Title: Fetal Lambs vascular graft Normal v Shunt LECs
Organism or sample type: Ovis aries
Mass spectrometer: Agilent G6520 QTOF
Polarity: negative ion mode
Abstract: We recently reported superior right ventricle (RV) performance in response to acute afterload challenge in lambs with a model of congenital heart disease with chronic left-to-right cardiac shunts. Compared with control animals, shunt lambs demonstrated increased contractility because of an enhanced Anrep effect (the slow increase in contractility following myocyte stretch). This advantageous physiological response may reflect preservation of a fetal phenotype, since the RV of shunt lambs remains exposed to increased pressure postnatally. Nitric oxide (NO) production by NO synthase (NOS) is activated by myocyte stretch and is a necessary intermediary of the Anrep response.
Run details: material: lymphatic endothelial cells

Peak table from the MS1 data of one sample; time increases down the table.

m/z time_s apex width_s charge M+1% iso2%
352.854 1087 1.2e3 58 - - -
398.857 1087 9.8e2 12 - - -
177.040 1089 1.2e3 13 - - -
318.980 1089 1.0e3 10 - - -
551.040 1090 9.4e2 9 - - -
370.868 1090 9.3e2 20 - - -
310.900 1090 9.2e2 7 - - -
257.003 1090 9.0e2 7 - - -
250.021 1091 9.3e2 13 - - -
303.003 1091 9.0e2 7 - - -
412.836 1092 1.1e3 27 - - -
434.867 1092 8.2e2 13 - - -
176.047 1094 1.3e3 15 - - -
282.253 1095 1.2e3 14 - - -
209.006 1095 9.0e2 37 - - -
311.168 1095 8.3e2 20 - - -
390.253 1097 8.0e2 9 - - -
90.019 1098 1.5e3 14 - - -
161.013 1098 8.9e2 9 - - -
436.862 1099 1.2e3 34 - - -
201.026 1099 1.1e3 30 - - -
194.987 1099 1.1e3 29 - - -
85.030 1099 9.4e2 15 - - -
194.939 1100 1.0e3 10 - - -
391.030 1101 1.7e3 5 - - -
192.883 1101 1.3e3 48 - - -
397.052 1101 1.3e3 8 - - -
152.045 1102 1.4e3 21 - - -
642.003 1102 1.2e3 11 - - -
303.008 1102 1.1e3 10 - - -
431.110 1103 1.2e3 16 - - -
293.996 1103 1.1e3 9 - - -
663.982 1104 1.1e3 12 - - -
89.043 1104 1.1e3 16 - - -
422.849 1104 9.0e2 6 - - -
280.234 1104 8.7e2 8 - - -
241.973 1106 8.4e2 11 - - -
161.008 1107 1.1e3 16 - - -
431.115 1107 1.0e3 21 - - -
414.822 1107 8.3e2 5 - - -
227.202 1107 8.1e2 33 - - -
302.013 1107 8.0e2 14 - - -
174.956 1108 9.1e2 6 - - -
440.857 1108 9.0e2 24 - - -
136.871 1110 1.2e3 86 - - -
198.957 1110 8.4e2 26 - - -
456.967 1111 1.5e3 33 - - -
196.878 1112 1.1e3 9 - - -
352.850 1112 8.5e2 10 - - -
209.005 1113 1.1e3 18 - - -
199.169 1113 9.5e2 34 - - -
370.973 1113 8.7e2 4 - - -
250.019 1113 8.4e2 17 - - -
414.833 1113 8.3e2 10 - - -
129.018 1114 1.4e3 9 - - -
288.962 1114 1.3e3 8 - - -
424.838 1114 8.5e2 29 - - -
394.843 1114 8.0e2 17 - - -
201.112 1115 8.9e2 53 - - -
235.178 1116 8.3e2 17 - - -
222.028 1116 8.0e2 4 - - -
275.017 1117 1.4e3 38 - - -
807.996 1117 9.1e2 4 - - -
192.882 1119 1.4e3 24 - - -
196.977 1119 1.2e3 11 - - -
474.838 1119 1.1e3 19 - - -
172.829 1119 1.0e3 35 - - -
278.944 1119 1.0e3 39 - - -
254.900 1120 1.6e3 69 - - -
396.217 1121 9.0e2 47 - - -
251.019 1122 9.6e2 10 - - -
280.239 1122 9.0e2 27 - - -
418.912 1123 1.5e3 17 - - -
276.944 1123 1.3e3 6 - - -
156.944 1123 8.1e2 8 - - -
256.236 1124 1.2e3 100 - - -
414.827 1124 8.7e2 6 - - -
223.022 1125 8.9e2 27 - - -
216.923 1126 1.1e3 36 - - -
156.950 1126 1.0e3 20 - - -
166.977 1126 8.2e2 13 - - -
410.852 1127 1.2e3 48 - - -
234.915 1127 8.7e2 9 - - -
496.889 1128 1.0e3 22 - - -
209.002 1128 8.3e2 13 - - -
473.264 1128 8.1e2 15 - - -
186.983 1129 9.0e2 16 - - -
605.992 1130 1.5e3 9 - - -
192.881 1130 1.2e3 7 - - -
256.897 1130 1.1e3 77 - - -
311.169 1130 9.3e2 32 - - -
252.907 1130 8.6e2 19 - - -
282.253 1131 1.4e3 14 - - -
352.851 1131 1.1e3 18 - - -
412.829 1133 1.2e3 9 - - -
156.947 1134 1.0e3 11 - - -
390.250 1134 9.2e2 17 - - -
265.035 1134 9.2e2 18 - - -
256.896 1135 1.1e3 5 - - -
223.019 1135 1.0e3 9 - - -
